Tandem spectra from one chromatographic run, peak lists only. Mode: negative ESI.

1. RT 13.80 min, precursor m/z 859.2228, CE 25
strong (>30%): 799.673
medium (5-30%): 168.043
weak (<5%): 78.958

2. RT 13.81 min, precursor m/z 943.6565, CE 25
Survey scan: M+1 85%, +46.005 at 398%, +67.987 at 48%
strong (>30%): 128.959 799.674
medium (5-30%): 129.054 168.043 401.876 520.085 793.037

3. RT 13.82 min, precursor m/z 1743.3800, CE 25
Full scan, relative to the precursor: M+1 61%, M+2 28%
strong (>30%): 112.985
medium (5-30%): 799.673 800.676

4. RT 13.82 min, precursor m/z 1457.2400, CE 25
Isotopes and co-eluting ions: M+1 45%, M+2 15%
strong (>30%): 799.669 800.675
medium (5-30%): 128.860 170.204 297.721 624.957 694.855 811.819

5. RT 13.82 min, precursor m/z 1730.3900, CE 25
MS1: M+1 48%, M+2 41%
strong (>30%): 799.672 800.676
medium (5-30%): 78.958 168.043 281.250 365.346 854.668 855.674
weak (<5%): 102.980 1454.853

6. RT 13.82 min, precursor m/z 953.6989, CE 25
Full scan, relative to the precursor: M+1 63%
strong (>30%): 112.985
medium (5-30%): 139.006 170.100 207.893 301.946 375.027 400.367 550.999 561.742

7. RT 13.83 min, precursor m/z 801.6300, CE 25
strong (>30%): 78.958 168.043
medium (5-30%): 122.985 169.047 170.047

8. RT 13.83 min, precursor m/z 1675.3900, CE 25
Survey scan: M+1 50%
strong (>30%): 799.673 800.676
medium (5-30%): 78.958 168.043

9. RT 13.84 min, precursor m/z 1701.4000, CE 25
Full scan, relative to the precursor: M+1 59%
strong (>30%): 799.675 800.674 825.690 826.691
medium (5-30%): 78.958 83.344 168.043 1300.395 1324.635 1605.921

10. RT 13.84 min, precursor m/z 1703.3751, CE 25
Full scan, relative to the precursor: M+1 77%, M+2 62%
strong (>30%): 799.673
medium (5-30%): 168.043 281.249 799.506 800.675 827.705 828.662
weak (<5%): 301.897 826.683

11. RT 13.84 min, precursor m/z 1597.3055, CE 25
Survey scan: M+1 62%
strong (>30%): 335.297 782.612
medium (5-30%): 464.312
weak (<5%): 925.579

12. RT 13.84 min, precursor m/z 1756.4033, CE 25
strong (>30%): 799.673 800.675
medium (5-30%): 91.040 99.470 152.655 345.686 384.431 695.450 801.675

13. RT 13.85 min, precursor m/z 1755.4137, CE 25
strong (>30%): 799.675 800.675
medium (5-30%): 78.958 112.296 113.135 168.043 288.413 301.967 801.688 1019.693

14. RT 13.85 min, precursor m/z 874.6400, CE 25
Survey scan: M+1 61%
strong (>30%): 283.244 327.234 367.359 874.640
medium (5-30%): 140.013 143.035 301.904 336.415 679.583 814.681

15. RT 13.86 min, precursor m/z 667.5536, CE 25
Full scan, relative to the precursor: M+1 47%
strong (>30%): 103.595 205.549 527.211

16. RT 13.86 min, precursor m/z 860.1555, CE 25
strong (>30%): 168.043 799.673 800.676
medium (5-30%): 78.958

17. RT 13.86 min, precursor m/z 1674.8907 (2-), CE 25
strong (>30%): 799.673 800.677
medium (5-30%): 859.694

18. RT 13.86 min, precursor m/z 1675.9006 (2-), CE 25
strong (>30%): 799.673 800.676
medium (5-30%): 168.043 801.680 860.697
weak (<5%): 78.958

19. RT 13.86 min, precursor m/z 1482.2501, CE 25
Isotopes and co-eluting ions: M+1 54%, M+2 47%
strong (>30%): 799.673
medium (5-30%): 85.972 407.164 486.820

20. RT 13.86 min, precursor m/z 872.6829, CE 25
strong (>30%): 152.996 279.234 281.250 307.267 367.359 503.354 785.614 812.656 826.685
medium (5-30%): 89.024

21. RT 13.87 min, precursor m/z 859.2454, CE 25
strong (>30%): 799.673
medium (5-30%): 168.043
weak (<5%): 78.958

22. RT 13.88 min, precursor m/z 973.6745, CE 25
strong (>30%): 89.024 101.024 158.978
medium (5-30%): 113.024 115.920 119.034 130.983 161.046 179.056 649.636

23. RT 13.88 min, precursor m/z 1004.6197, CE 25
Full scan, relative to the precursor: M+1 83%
strong (>30%): 267.969
medium (5-30%): 75.878 652.950 660.364 944.601

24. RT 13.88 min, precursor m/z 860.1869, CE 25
strong (>30%): 168.043 799.673 800.676
medium (5-30%): 78.958

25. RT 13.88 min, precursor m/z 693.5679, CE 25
strong (>30%): 647.622
medium (5-30%): 78.014 210.393

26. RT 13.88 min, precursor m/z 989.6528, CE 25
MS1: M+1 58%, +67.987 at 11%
strong (>30%): 174.956
medium (5-30%): 146.961

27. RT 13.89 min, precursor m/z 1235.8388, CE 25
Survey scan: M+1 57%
strong (>30%): 101.901 123.933 232.928 235.815 272.947 301.898 378.000 467.363 1189.840

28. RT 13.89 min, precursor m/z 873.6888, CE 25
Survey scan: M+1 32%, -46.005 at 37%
strong (>30%): 78.958 89.024 101.024 119.034 367.358 368.364 504.357 647.622 813.684 827.683

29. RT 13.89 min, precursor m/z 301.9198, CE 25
strong (>30%): 166.365 239.108

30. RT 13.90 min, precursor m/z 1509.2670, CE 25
strong (>30%): 92.168 106.914 134.948 188.145 190.584 642.317 799.667 800.679 856.785

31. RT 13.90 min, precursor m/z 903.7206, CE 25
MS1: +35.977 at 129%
strong (>30%): 89.024 799.679
medium (5-30%): 189.978 196.793 243.799

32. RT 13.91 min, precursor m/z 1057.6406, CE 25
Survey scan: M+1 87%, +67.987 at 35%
strong (>30%): 174.956
medium (5-30%): 146.961 242.943 281.250
weak (<5%): 327.234

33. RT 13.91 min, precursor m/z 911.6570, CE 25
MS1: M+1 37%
strong (>30%): 96.959 96.969
medium (5-30%): 78.958 335.764 851.694
weak (<5%): 537.723 541.649

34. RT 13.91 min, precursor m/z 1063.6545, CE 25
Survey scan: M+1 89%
strong (>30%): 112.985
medium (5-30%): 180.973 248.961

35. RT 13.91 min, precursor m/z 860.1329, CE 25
strong (>30%): 168.043 799.673 800.676
medium (5-30%): 78.958

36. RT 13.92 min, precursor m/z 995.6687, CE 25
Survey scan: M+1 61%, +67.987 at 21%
strong (>30%): 112.985
medium (5-30%): 180.973 799.671

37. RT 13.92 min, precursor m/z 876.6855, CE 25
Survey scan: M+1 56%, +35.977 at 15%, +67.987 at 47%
strong (>30%): 799.676
medium (5-30%): 78.958 168.043 211.016 303.234 737.869 758.630 876.678

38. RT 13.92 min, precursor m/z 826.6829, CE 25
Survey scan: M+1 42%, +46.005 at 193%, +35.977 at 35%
strong (>30%): 89.024 101.024 646.617 826.688
medium (5-30%): 113.023 119.034 168.043 179.055 281.249 664.627

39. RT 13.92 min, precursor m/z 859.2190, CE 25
strong (>30%): 799.673
medium (5-30%): 78.958 168.043

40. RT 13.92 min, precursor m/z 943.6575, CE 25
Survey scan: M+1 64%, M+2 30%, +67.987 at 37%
strong (>30%): 799.673
medium (5-30%): 78.958 128.035 128.959 158.059 168.042 301.948 319.250

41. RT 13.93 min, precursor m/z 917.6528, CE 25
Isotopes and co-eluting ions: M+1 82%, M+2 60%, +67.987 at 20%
strong (>30%): 102.956
medium (5-30%): 799.670
weak (<5%): 857.680

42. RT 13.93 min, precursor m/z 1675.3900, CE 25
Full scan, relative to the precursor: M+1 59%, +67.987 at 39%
strong (>30%): 799.673 800.676
medium (5-30%): 78.958 168.043

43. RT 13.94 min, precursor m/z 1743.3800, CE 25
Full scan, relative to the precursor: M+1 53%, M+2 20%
strong (>30%): 112.985
medium (5-30%): 799.673 800.677

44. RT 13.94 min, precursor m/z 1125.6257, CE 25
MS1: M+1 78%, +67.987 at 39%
strong (>30%): 174.956 242.944
medium (5-30%): 146.961 301.903 311.171
weak (<5%): 199.984 642.578 643.492 686.942

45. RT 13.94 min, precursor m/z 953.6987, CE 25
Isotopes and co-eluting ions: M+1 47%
strong (>30%): 112.985
medium (5-30%): 96.027 360.288 448.308 619.118

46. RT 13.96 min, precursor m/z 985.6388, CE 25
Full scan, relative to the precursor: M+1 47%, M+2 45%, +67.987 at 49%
strong (>30%): 102.956
medium (5-30%): 112.985 170.944 199.813 216.230 407.687 799.676

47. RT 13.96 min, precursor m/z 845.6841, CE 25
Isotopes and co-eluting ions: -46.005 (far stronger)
strong (>30%): 785.656
medium (5-30%): 168.043 281.249 471.502 525.034 637.643

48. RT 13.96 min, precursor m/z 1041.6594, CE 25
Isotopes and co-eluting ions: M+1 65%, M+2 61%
strong (>30%): 158.978
medium (5-30%): 112.985 226.966 568.221 692.243 786.891

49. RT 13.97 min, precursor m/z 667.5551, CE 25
strong (>30%): 621.603
medium (5-30%): 82.756 103.579 109.647 153.646 200.532 556.083

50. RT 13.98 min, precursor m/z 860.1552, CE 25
strong (>30%): 799.673 800.676
medium (5-30%): 78.958 168.043

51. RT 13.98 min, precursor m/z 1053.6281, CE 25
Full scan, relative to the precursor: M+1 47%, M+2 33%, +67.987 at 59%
strong (>30%): 102.956
medium (5-30%): 112.985 170.944 377.306 484.431 673.335

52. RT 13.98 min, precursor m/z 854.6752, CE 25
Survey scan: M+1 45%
strong (>30%): 281.250 365.345
medium (5-30%): 168.043 253.218 279.234 363.328 393.375 854.666
weak (<5%): 255.234 337.313

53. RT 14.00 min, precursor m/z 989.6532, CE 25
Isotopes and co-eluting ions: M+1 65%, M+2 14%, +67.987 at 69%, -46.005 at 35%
strong (>30%): 174.956
medium (5-30%): 146.961

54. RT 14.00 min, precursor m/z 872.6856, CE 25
strong (>30%): 78.958 112.985 152.995 281.250 367.359 503.353 785.609 812.659 826.682
medium (5-30%): 279.234

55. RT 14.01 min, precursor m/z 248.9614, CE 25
strong (>30%): 112.985

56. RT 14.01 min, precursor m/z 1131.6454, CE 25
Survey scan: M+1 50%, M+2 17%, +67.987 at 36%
strong (>30%): 112.985
medium (5-30%): 180.973 248.961

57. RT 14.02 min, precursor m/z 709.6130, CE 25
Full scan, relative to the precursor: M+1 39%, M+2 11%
strong (>30%): 75.972 77.978 116.124 163.102 353.275

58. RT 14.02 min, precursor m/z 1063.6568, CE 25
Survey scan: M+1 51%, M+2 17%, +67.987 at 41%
strong (>30%): 112.985
medium (5-30%): 180.973 248.961

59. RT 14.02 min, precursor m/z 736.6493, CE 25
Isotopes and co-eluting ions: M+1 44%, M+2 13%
strong (>30%): 89.024

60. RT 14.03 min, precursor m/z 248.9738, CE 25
strong (>30%): 112.985 248.974

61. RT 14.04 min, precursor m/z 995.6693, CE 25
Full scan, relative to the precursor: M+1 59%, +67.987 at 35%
strong (>30%): 112.985
medium (5-30%): 180.973 799.673

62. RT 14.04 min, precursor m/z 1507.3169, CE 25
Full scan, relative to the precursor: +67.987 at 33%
strong (>30%): 799.672
medium (5-30%): 82.501 104.710 132.365 168.043 307.203 457.385
weak (<5%): 88.745

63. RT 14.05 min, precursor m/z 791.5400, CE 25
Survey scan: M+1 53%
strong (>30%): 103.920 507.303 731.585 745.541 791.539
medium (5-30%): 87.925 185.950 255.234 281.250 493.288

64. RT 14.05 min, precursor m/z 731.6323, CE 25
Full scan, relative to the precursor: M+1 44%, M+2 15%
strong (>30%): 84.008
medium (5-30%): 82.953 255.234 281.251 282.256 368.077 646.618

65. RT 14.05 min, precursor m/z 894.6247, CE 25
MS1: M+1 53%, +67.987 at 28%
strong (>30%): 281.249 365.344 826.637
medium (5-30%): 363.328 894.632

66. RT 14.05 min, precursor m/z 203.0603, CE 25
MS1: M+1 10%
strong (>30%): 161.013
medium (5-30%): 114.938 118.966 156.999 203.060
weak (<5%): 160.893

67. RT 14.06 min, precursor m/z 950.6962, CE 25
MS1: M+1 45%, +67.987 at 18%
strong (>30%): 112.985
medium (5-30%): 220.896
weak (<5%): 333.348 443.923

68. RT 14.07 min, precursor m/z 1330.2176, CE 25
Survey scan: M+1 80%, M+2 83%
strong (>30%): 85.754 91.046 110.793 114.371 125.689 161.500 177.525 756.640 760.178

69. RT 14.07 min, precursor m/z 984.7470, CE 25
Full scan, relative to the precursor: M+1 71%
strong (>30%): 283.245 327.234 984.753
medium (5-30%): 102.957 112.985 229.196 375.234 656.508 674.519 917.397

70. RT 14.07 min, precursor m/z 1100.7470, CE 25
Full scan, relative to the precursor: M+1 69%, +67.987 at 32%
strong (>30%): 112.985
medium (5-30%): 81.622 83.242 419.926 459.313

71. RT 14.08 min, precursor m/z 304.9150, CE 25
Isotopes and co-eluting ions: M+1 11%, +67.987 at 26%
strong (>30%): 174.956
medium (5-30%): 146.961 304.916

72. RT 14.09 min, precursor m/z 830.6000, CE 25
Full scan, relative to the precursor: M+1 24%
strong (>30%): 281.250
medium (5-30%): 112.985 253.219 301.954 770.567
weak (<5%): 168.044 283.259 481.382

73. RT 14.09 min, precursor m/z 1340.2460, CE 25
strong (>30%): 646.615
medium (5-30%): 390.379 1080.873
weak (<5%): 76.101 217.776

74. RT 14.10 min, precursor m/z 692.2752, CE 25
strong (>30%): 646.617
medium (5-30%): 237.223 263.240 347.334 364.359 365.344 390.376 406.370 616.607
weak (<5%): 614.591

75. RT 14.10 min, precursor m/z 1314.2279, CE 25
strong (>30%): 301.903 620.604 646.619
medium (5-30%): 380.098 485.163 488.523 620.488 624.305

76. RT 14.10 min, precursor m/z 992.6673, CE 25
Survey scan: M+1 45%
strong (>30%): 112.985
medium (5-30%): 180.973
weak (<5%): 950.753 986.711

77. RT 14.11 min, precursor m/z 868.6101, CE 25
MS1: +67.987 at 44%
strong (>30%): 281.250 337.313 339.328 800.618
medium (5-30%): 253.218 283.266 305.247
weak (<5%): 140.011 536.370

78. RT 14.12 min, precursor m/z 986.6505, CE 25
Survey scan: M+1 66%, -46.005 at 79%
strong (>30%): 89.024 101.024 146.961 174.956
medium (5-30%): 113.024 119.034 179.056 303.234 662.646 824.704

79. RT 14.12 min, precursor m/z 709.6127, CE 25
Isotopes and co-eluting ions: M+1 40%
strong (>30%): 81.935 141.810 212.708 386.549 386.608

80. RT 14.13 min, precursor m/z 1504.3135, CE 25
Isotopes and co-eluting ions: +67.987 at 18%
strong (>30%): 648.634 810.686
medium (5-30%): 89.023 101.024 113.024 119.035 383.438 683.091 983.010 1134.127

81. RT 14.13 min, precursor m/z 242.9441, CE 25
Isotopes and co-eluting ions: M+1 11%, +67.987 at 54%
strong (>30%): 174.956
medium (5-30%): 146.961

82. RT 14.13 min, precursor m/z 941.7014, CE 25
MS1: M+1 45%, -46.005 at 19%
strong (>30%): 112.985
medium (5-30%): 118.966 128.959 129.975 202.988 279.235 813.690 881.686 895.645
weak (<5%): 282.254

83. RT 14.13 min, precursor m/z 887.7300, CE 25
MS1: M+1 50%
strong (>30%): 827.704
medium (5-30%): 75.008 78.958 168.043

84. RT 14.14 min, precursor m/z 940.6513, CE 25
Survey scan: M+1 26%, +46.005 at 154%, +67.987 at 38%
strong (>30%): 118.965 128.959 202.987 279.233 281.249 880.684 894.641
medium (5-30%): 236.107 307.265 848.625

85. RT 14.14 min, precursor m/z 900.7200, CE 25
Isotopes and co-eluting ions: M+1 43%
strong (>30%): 89.024

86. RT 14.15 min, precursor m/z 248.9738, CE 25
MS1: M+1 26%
strong (>30%): 248.974
medium (5-30%): 112.985
weak (<5%): 245.151

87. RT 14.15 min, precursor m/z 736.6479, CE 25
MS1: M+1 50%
strong (>30%): 89.024
medium (5-30%): 112.985 690.567
weak (<5%): 218.219

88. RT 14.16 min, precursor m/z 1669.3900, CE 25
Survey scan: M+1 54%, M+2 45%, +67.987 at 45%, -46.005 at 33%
strong (>30%): 89.024 101.023 119.034 648.633 649.636 810.686 811.689
medium (5-30%): 113.024 161.046 179.056

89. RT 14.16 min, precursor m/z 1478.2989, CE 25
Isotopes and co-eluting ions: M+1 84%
strong (>30%): 648.628 810.686
medium (5-30%): 89.024 101.024 119.034 122.165 125.963 828.929 1278.783 1370.015

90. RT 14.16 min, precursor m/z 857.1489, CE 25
strong (>30%): 89.024 101.024 113.024 119.034 648.633 649.636 810.686 811.688
medium (5-30%): 179.056 392.391

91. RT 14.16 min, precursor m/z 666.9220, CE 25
strong (>30%): 620.601
medium (5-30%): 237.224 263.240 338.344 364.360 590.586 621.605
weak (<5%): 321.319 339.329 380.354

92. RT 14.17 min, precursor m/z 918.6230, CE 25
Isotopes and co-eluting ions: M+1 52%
strong (>30%): 303.234 367.360 850.638
medium (5-30%): 224.809 259.245 376.939 564.402 872.602
weak (<5%): 236.120

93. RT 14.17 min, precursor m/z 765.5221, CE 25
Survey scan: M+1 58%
strong (>30%): 154.866 186.111 356.655 432.190 481.289 719.533 765.519

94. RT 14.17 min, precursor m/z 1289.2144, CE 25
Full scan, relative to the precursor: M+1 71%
strong (>30%): 325.380 342.848 620.600 621.604 744.201

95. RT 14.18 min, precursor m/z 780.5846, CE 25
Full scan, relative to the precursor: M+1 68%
strong (>30%): 115.920 158.975
medium (5-30%): 100.932 277.013
weak (<5%): 218.926

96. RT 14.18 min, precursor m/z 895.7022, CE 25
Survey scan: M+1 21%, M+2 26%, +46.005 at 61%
strong (>30%): 82.953 84.008 89.024 118.965 119.034 142.966 202.988 648.633 810.682
medium (5-30%): 101.024

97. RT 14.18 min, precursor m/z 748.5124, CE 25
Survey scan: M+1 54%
strong (>30%): 126.904
medium (5-30%): 688.556

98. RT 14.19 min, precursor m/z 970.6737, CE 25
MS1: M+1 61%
strong (>30%): 115.920 158.975
medium (5-30%): 96.110 100.933 301.947 353.903 832.658
weak (<5%): 85.997 263.109

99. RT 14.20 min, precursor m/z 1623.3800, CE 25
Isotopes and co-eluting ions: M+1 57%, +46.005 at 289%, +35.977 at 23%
strong (>30%): 89.024 101.023 113.024 119.034 648.633 649.635 810.687 811.690
medium (5-30%): 143.035 179.056

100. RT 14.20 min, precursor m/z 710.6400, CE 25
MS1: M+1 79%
strong (>30%): 89.024

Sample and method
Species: Homo sapiens
Mass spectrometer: ABI Sciex 6600 TripleTOF
Sample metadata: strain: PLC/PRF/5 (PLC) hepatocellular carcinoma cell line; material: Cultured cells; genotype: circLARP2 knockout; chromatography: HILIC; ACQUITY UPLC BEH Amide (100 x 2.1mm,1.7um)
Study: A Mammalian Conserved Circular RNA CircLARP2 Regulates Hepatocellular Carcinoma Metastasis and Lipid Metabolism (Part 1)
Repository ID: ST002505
